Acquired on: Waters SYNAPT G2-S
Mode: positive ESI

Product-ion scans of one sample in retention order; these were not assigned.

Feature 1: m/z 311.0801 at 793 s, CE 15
156.075 100
311.078 62
108.045 54
156.080 45
156.011 22
245.106 21
154.060 17
187.836 17
125.104 16
141.051 16
191.928 15
123.093 14
157.077 14
229.075 14
242.944 13
196.209 12
218.025 12
252.854 12
174.092 10
155.066 10
168.902 10
241.062 10
104.121 10
246.103 9
247.110 9
256.976 9
179.876 9
140.047 9

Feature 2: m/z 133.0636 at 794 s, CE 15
109.209 100
120.080 96

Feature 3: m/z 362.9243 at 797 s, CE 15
285.213 100
239.923 89
224.102 80
289.174 74
158.905 69
273.115 57
195.013 54
262.116 54
291.265 51
175.011 49
323.785 49
162.128 46

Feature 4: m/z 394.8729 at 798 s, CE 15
148.090 100
290.055 88
298.962 77
185.009 69
355.058 65
228.946 58
357.040 58
183.237 54

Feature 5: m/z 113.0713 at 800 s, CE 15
102.221 100
101.549 32
103.027 18
104.255 16
103.734 15
100.491 12
104.625 12

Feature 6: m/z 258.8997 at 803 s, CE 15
139.005 100
242.155 81
172.117 79
200.094 61
118.921 53
178.963 50
125.973 49
184.077 42
245.142 42
112.990 39
143.948 39

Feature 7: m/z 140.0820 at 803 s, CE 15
101.425 100
100.957 85
116.974 26

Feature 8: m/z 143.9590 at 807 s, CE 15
103.959 100
102.992 34
102.054 28
114.963 25
103.953 19

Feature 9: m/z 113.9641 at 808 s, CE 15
101.485 100
112.133 56
103.588 39
106.908 34
105.947 27

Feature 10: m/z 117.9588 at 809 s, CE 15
112.978 100

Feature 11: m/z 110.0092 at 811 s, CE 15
103.948 100

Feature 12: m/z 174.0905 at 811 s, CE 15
106.066 100
149.025 72
144.081 63
118.084 48
120.088 39
130.026 33

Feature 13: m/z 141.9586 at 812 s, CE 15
122.066 100
103.955 59
139.932 47
107.103 44

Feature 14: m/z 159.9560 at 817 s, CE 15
134.060 100
100.078 59
115.862 49
115.690 41

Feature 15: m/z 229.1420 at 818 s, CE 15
140.916 100
190.121 97
106.951 80
133.975 77
162.876 53
229.143 53
101.940 50

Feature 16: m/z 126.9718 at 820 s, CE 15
112.011 100
120.805 94
109.293 77
121.528 69
116.673 57
122.775 51
101.002 40

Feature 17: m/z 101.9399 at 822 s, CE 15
100.850 100

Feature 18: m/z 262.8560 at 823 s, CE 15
133.913 100
151.923 81
229.020 41
132.902 36
222.147 31
151.917 30
248.824 26
204.833 22
179.874 21
144.920 19
153.915 18
142.941 16
138.912 15
146.078 15
150.913 15
169.936 13

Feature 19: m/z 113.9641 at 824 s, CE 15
103.846 100
105.433 73
104.189 73

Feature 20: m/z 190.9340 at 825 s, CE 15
138.068 100
110.007 58
135.043 52
112.966 48
163.055 38
103.962 31
117.067 31
120.079 29

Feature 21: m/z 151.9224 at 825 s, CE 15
111.971 100

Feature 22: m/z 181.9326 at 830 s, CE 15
166.068 100
118.966 91
100.932 81
149.027 60
141.960 53
148.042 53
164.071 44
165.978 37
141.094 35

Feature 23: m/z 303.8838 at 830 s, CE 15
156.890 100
176.995 67
132.903 38
111.872 33
242.036 33
128.870 31
190.871 31
193.887 31

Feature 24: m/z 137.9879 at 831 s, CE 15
131.015 100
131.046 62
111.014 50
119.935 45
126.992 40

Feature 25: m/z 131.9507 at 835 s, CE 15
115.882 100
110.100 41
109.979 38

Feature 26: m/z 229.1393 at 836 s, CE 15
170.061 100
139.956 55
150.937 38
104.953 37
143.057 36
190.936 36
100.933 28

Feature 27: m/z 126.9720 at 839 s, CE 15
101.895 100
103.055 46
113.917 34
119.135 30
121.108 29

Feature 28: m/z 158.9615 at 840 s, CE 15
115.055 100

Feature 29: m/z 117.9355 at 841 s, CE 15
103.371 100

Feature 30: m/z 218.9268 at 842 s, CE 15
134.960 100
124.895 86
159.981 80
134.171 73
153.943 73
166.878 70
149.023 68
108.937 64
200.965 64
130.899 55
203.179 55
117.056 52
204.861 52
118.945 52
174.037 50
186.911 50
201.845 34
162.102 32

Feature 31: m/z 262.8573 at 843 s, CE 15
133.913 100
151.924 54
134.918 32
135.094 32
150.915 30
132.903 23
133.901 21
147.898 20
189.811 17
116.908 16
180.970 15

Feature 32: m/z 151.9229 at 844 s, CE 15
112.966 100

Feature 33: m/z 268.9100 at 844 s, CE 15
148.924 100
131.963 91
132.905 81
123.009 68
128.874 68
131.918 68
196.252 68

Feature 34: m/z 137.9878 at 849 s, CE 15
103.974 100
111.048 29
122.894 21
125.147 18
132.021 16
129.963 13
133.033 13

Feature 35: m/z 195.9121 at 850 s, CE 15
108.057 100
178.930 86
114.971 58
154.064 52
113.964 42

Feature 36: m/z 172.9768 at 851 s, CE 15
145.088 100

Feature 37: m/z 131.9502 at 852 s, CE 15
106.066 100
111.038 35
122.086 30
129.110 27

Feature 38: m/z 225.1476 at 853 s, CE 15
225.145 100
195.099 94
168.079 71
112.968 55
173.968 55
104.957 50
196.904 48
169.911 43
168.090 41
146.962 39
195.107 38
176.893 34

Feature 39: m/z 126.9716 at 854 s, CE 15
102.647 100
116.710 96
121.002 76
122.186 62
107.537 50

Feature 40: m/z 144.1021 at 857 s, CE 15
144.104 100

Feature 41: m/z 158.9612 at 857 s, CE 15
141.060 100

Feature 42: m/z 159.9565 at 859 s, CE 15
130.865 100
133.064 98
143.053 90
126.936 57
129.873 52
153.874 45
116.911 40
145.064 35

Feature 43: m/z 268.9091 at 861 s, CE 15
213.822 100
252.024 78
163.048 69
161.869 56
180.092 56
177.011 54
221.147 50
122.930 43
219.826 43
199.149 39
110.065 38
129.018 38
183.943 33
108.080 32
185.923 32
143.085 29
168.934 29
191.867 28
205.875 26
132.908 25

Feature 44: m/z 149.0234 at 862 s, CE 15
133.969 100
124.001 42
109.944 33
110.853 31
110.065 27

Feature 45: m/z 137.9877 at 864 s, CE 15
129.215 100
110.428 89
135.281 67
112.938 61
113.182 59
106.359 56
118.244 50
111.301 41
117.268 35
126.713 35
121.071 30

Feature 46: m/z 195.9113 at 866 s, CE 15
132.952 100
138.064 48
150.910 43
148.175 36
118.106 29
125.089 29
168.066 25

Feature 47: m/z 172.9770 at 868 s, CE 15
129.070 100

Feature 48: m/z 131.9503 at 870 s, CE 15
126.090 100

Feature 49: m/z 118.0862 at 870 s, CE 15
105.030 100

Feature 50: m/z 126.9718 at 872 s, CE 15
120.474 100
123.383 78
103.416 65
107.736 59
100.310 51
105.634 50
116.130 47
121.330 35
123.185 31
106.902 27

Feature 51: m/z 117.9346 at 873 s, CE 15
104.644 100
